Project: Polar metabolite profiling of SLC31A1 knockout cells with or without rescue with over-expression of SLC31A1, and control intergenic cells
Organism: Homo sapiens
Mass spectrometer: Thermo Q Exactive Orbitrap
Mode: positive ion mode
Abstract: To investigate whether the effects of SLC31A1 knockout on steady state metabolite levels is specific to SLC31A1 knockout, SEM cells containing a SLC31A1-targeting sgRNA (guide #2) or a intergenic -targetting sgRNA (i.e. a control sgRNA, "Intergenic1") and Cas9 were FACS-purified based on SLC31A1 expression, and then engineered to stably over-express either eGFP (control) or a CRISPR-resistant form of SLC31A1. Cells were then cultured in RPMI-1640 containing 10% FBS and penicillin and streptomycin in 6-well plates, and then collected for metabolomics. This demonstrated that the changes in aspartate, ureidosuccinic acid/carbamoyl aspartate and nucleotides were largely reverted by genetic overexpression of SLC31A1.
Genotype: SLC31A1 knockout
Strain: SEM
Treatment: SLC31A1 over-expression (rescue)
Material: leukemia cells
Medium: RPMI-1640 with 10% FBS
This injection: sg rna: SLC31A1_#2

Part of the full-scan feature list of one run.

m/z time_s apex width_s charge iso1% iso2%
346.125 664 4.1e5 16 - - -
525.030 664 3.6e5 14 - - -
507.972 664 3.2e5 14 - - -
720.224 664 2.7e5 30 - - -
831.009 664 2.5e5 11 - - -
708.654 664 2.5e5 32 - - -
708.225 666 3.5e5 10 - - -
212.106 666 1.8e5 14 - - -
708.368 668 3.2e5 21 - - -
233.077 668 2.2e5 26 - - -
620.073 668 2.1e5 19 - - -
619.947 668 2.0e5 19 - - -
212.128 668 1.9e5 141 - - -
759.977 669 2.6e5 13 - - -
584.089 671 2.5e6 13 1 19 6
154.097 671 1.6e6 35 - - -
737.995 671 7.1e5 13 1 31 -
567.062 671 3.5e5 14 - - -
261.072 671 3.1e5 34 - - -
308.098 671 2.6e5 18 - - -
217.045 671 2.0e5 8 - - -
259.056 671 1.9e5 16 - - -
136.057 671 1.9e5 32 - - -
266.088 672 4.1e5 42 - - -
314.108 672 2.4e5 13 - - -
231.011 672 2.3e5 18 - - -
720.510 672 1.9e5 37 - - -
136.056 672 1.9e5 34 - - -
305.061 672 1.9e5 10 - - -
279.082 672 1.8e5 13 - - -
210.061 674 2.0e6 10 - - -
236.076 674 8.4e5 14 - - -
589.045 674 7.5e5 13 1 17 -
206.066 674 6.9e5 13 - - -
319.064 674 4.9e5 11 - - -
281.099 674 3.6e5 30 - - -
342.139 674 3.3e5 14 - - -
426.991 674 3.2e5 13 - - -
611.027 674 2.8e5 10 - - -
97.028 674 2.5e5 14 - - -
193.134 674 2.2e5 441 - - -
442.063 674 2.1e5 8 - - -
252.071 674 2.0e5 41 - - -
291.082 674 2.0e5 34 - - -
176.038 674 1.9e5 8 - - -
222.061 674 1.9e5 51 - - -
369.100 676 3.5e5 10 - - -
191.066 677 7.7e5 13 - - -
231.061 677 6.9e5 14 - - -
223.046 677 2.5e5 13 - - -
538.084 677 2.1e5 10 - - -
366.096 677 2.0e5 11 - - -
100.039 677 2.0e5 29 - - -
175.144 679 1.5e6 14 1 10 -
319.114 679 1.1e6 14 1 14 -
252.993 679 7.2e5 35 - - -
744.083 679 5.7e5 14 1 33 -
137.059 679 4.8e5 46 - - -
217.129 679 3.4e5 45 - - -
364.065 679 2.5e5 10 - - -
482.998 679 2.5e5 26 - - -
303.048 680 5.4e5 13 - - -
341.096 680 2.2e5 13 - - -
829.256 682 3.2e5 30 - - -
993.105 682 2.7e5 35 - - -
177.051 684 1.4e6 13 - - -
150.998 684 2.5e5 13 - - -
343.054 685 2.1e6 11 1 12 -
161.128 685 1.7e6 40 1 8 -
621.319 685 1.6e6 37 - - -
828.758 685 1.2e6 40 - - -
134.045 685 1.1e6 11 - - -
158.173 685 7.6e5 51 - - -
152.047 685 7.0e5 266 - - -
287.087 685 4.8e5 11 - - -
631.171 685 3.6e5 8 - - -
247.056 685 3.3e5 18 - - -
436.193 685 3.0e5 11 - - -
141.085 685 2.8e5 32 - - -
158.045 685 2.8e5 13 - - -
140.143 685 2.7e5 51 - - -
263.087 685 2.5e5 19 - - -
88.039 685 2.2e5 11 - - -
711.220 685 2.1e5 42 - - -
710.508 687 1.7e6 40 - - -
362.119 687 1.5e6 13 1 15 -
199.032 687 1.2e6 11 - - -
993.507 687 8.0e5 32 - - -
993.707 687 6.7e5 38 - - -
408.161 687 2.6e5 13 - - -
621.445 688 1.5e6 37 - - -
621.194 688 1.2e6 35 2 74 -
144.102 688 1.1e6 35 1 8 -
621.570 688 1.1e6 35 - - -
375.115 688 6.3e5 11 - - -
431.103 688 5.8e5 13 - - -
143.118 688 4.0e5 40 - - -
427.095 688 3.4e5 13 - - -
434.106 688 3.3e5 10 - - -
137.071 688 2.0e5 77 - - -
709.649 690 1.8e6 45 - - -
484.277 690 1.4e6 18 1 28 -
404.026 690 6.5e5 13 - - -
621.820 690 4.9e5 22 - - -
994.309 690 2.0e5 38 - - -
131.162 692 2.1e5 454 - - -
994.108 693 3.8e5 30 - - -
621.946 693 3.3e5 40 - - -
827.756 695 1.4e6 43 - - -
710.651 695 8.1e5 32 - - -
993.306 695 6.2e5 32 - - -
621.069 695 4.9e5 40 - - -
829.092 695 3.6e5 30 - - -
78.881 695 1.8e5 40 - - -
132.077 696 6.3e5 10 - - -
993.908 696 4.8e5 40 - - -
189.087 696 3.0e5 11 - - -
201.087 696 3.0e5 19 - - -
137.046 696 2.0e5 75 - - -
710.365 698 2.8e6 38 1 5 -
132.065 698 2.0e6 10 - - -
505.070 698 8.4e5 8 - - -
238.056 698 6.3e5 13 - - -
181.008 698 5.5e5 37 - - -
290.146 698 5.3e5 13 - - -
200.164 698 2.1e5 444 - - -
831.089 698 2.1e5 29 - - -
829.422 698 1.9e5 29 - - -
260.040 700 5.3e5 18 - - -
712.650 701 2.1e5 21 - - -
712.363 703 5.2e5 34 - - -
146.165 704 2.4e6 24 1 7 -
205.155 704 5.1e5 13 - - -
712.220 704 3.7e5 34 - - -
467.997 704 2.2e5 13 - - -
489.966 704 2.0e5 10 - - -
191.139 706 6.8e5 19 - - -
89.107 706 5.5e5 39 - - -
129.139 706 4.2e5 24 - - -
160.076 708 1.7e6 43 - - -
712.077 708 3.8e5 31 - - -
343.085 708 3.0e5 14 - - -
344.109 709 5.2e5 13 - - -
177.102 709 3.1e5 42 - - -
262.050 711 2.4e6 23 - - -
505.069 711 1.2e6 6 - - -
84.044 711 1.2e6 6 - - -
132.077 711 8.1e5 6 - - -
171.076 711 7.4e5 6 - - -
830.589 711 5.0e5 16 - - -
712.506 711 4.7e5 6 - - -
219.097 711 4.5e5 13 - - -
298.097 711 4.3e5 6 - - -
746.099 711 3.3e5 32 1 23 -
143.081 711 3.1e5 125 - - -
830.924 711 2.7e5 42 - - -
206.055 711 2.3e5 11 - - -
212.164 712 2.6e5 449 - - -
186.040 712 2.1e5 21 - - -
252.071 712 1.9e5 14 - - -
238.038 714 6.3e5 10 - - -
268.066 714 5.5e5 11 - - -
144.987 714 3.9e5 13 - - -
635.142 714 2.4e5 11 - - -
224.998 714 2.2e5 13 - - -
274.067 714 2.2e5 8 - - -
234.061 714 2.1e5 16 - - -
208.081 714 1.8e5 10 - - -
613.159 716 2.9e6 13 1 24 9
248.076 716 8.2e5 13 - - -
268.104 716 5.4e5 269 - - -
170.092 716 5.1e5 108 - - -
264.071 716 3.0e5 16 - - -
127.061 716 2.1e5 123 - - -
505.069 717 1.2e6 6 - - -
619.167 717 1.2e6 13 1 24 -
277.103 717 1.1e6 13 1 10 -
131.053 717 6.6e5 6 - - -
132.077 717 6.4e5 6 - - -
278.087 717 5.9e5 13 - - -
454.097 717 4.5e5 11 - - -
616.163 717 4.0e5 13 1 22 20
259.092 717 3.7e5 14 - - -
164.067 719 1.6e6 18 1 11 16
236.051 719 2.9e5 13 - - -
289.067 719 2.0e5 16 - - -
307.084 719 1.9e5 10 - - -
123.040 720 2.9e6 16 1 5 12
195.025 720 1.3e6 10 1 11 14
322.077 720 9.5e5 13 1 10 -
217.045 720 4.2e5 11 - - -
141.051 720 3.8e5 16 - - -
124.041 720 3.2e5 19 - - -
228.975 720 3.1e5 11 - - -
590.090 720 2.4e5 14 - - -
240.142 720 2.2e5 219 - - -
82.014 720 2.2e5 19 - - -
156.991 722 3.6e5 14 - - -
244.191 722 2.8e5 279 - - -
229.199 722 2.6e5 268 - - -
